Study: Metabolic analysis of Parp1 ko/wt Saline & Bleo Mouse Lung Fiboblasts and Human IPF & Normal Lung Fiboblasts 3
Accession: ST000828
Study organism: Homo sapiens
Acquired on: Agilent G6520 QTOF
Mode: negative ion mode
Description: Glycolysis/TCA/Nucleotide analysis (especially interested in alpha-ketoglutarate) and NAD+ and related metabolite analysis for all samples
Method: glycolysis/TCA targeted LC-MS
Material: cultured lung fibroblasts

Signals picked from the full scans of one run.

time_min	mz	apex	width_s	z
9.72	709.940	6.3e2	67	-
9.74	152.002	1.7e3	20	-
9.74	214.145	1.1e3	23	-
9.77	284.267	1.5e3	88	-
9.77	172.956	9.7e2	48	-
9.77	269.243	6.9e2	14	-
9.77	154.945	6.1e2	19	-
9.77	158.084	6.0e2	10	-
9.79	370.229	8.8e2	18	-
9.79	405.204	8.1e2	26	-
9.81	142.019	6.4e2	21	-
9.82	183.013	8.6e2	5	-
9.82	248.043	5.9e2	11	-
9.84	223.024	7.6e2	28	-
9.84	216.027	7.2e2	12	-
9.86	302.077	1.3e3	10	-
9.86	790.555	5.8e2	27	-
9.87	199.935	6.0e2	8	-
9.89	196.027	1.4e3	28	-
9.92	227.201	1.5e3	82	-
9.92	200.054	7.4e2	26	-
9.92	144.064	6.9e2	22	-
9.94	187.106	1.0e3	66	-
9.94	357.132	8.8e2	37	-
9.96	347.006	7.0e2	14	-
9.96	242.175	5.8e2	6	-
9.97	131.082	1.4e3	23	-
9.99	302.073	1.5e3	16	-
9.99	174.087	1.4e3	38	-
9.99	253.216	1.1e3	34	-
9.99	982.417	6.3e2	5	-
10.01	208.070	8.1e2	48	-
10.02	204.022	5.8e2	15	-
10.04	127.153	7.6e2	44	-
10.04	199.169	6.6e2	10	-
10.06	593.975	5.9e2	22	-
10.07	183.013	9.8e2	24	-
10.09	131.081	9.7e2	16	-
10.09	196.030	9.1e2	9	-
10.09	223.020	9.1e2	12	-
10.09	365.989	6.7e2	35	-
10.11	167.043	1.2e3	22	-
10.11	269.247	9.5e2	22	-
10.12	129.049	1.4e3	16	-
10.16	285.101	1.6e3	26	-
10.16	305.020	1.1e3	38	-
10.16	1080.008	6.9e2	206	-
10.17	199.169	5.9e2	48	-
10.19	387.036	1.2e3	31	-
10.19	172.958	8.1e2	22	-
10.21	176.043	1.4e3	21	-
10.21	193.053	1.2e3	35	-
10.21	204.067	1.2e3	13	-
10.21	693.971	7.8e2	54	-
10.21	371.069	6.0e2	19	-
10.22	208.073	7.3e2	9	-
10.24	166.019	1.1e3	8	-
10.24	146.173	6.5e2	26	-
10.24	319.026	6.1e2	23	-
10.24	134.047	6.0e2	32	-
10.26	243.038	9.6e2	23	-
10.26	176.988	6.5e2	8	-
10.27	365.134	1.6e3	37	-
10.27	203.101	1.3e3	25	-
10.27	125.001	9.8e2	8	-
10.29	299.004	1.0e3	22	-
10.31	223.029	9.6e2	16	-
10.31	1007.994	7.7e2	27	-
10.31	982.318	6.2e2	9	-
10.31	218.006	5.8e2	12	-
10.32	691.973	1.6e3	42	-
10.32	347.009	6.7e2	11	-
10.32	174.988	6.0e2	7	-
10.34	999.009	7.9e2	30	-
10.39	142.021	6.7e2	36	-
10.41	227.102	9.3e2	7	-
10.41	129.092	8.5e2	41	-
10.41	171.100	7.1e2	61	-
10.47	263.049	1.1e3	12	-
10.47	174.990	7.8e2	30	-
10.49	203.101	9.4e2	10	-
10.49	121.033	8.2e2	39	-
10.51	276.951	6.9e2	24	-
10.56	241.218	1.1e3	12	-
10.57	234.080	9.2e2	27	-
10.57	180.066	5.8e2	12	-
10.59	173.094	7.4e2	11	-
10.61	345.088	1.1e3	7	-
10.61	261.131	7.6e2	6	-
10.61	341.023	5.8e2	10	-
10.62	187.058	6.8e2	12	-
10.66	176.041	1.0e3	12	-
10.66	253.217	9.4e2	26	-
10.66	417.073	5.9e2	10	-
10.67	285.101	1.1e3	22	-
10.67	339.031	8.8e2	27	-
10.69	262.063	7.1e2	20	-
10.71	325.018	1.3e3	24	-
10.71	264.107	9.6e2	24	-
10.71	195.033	5.8e2	12	-
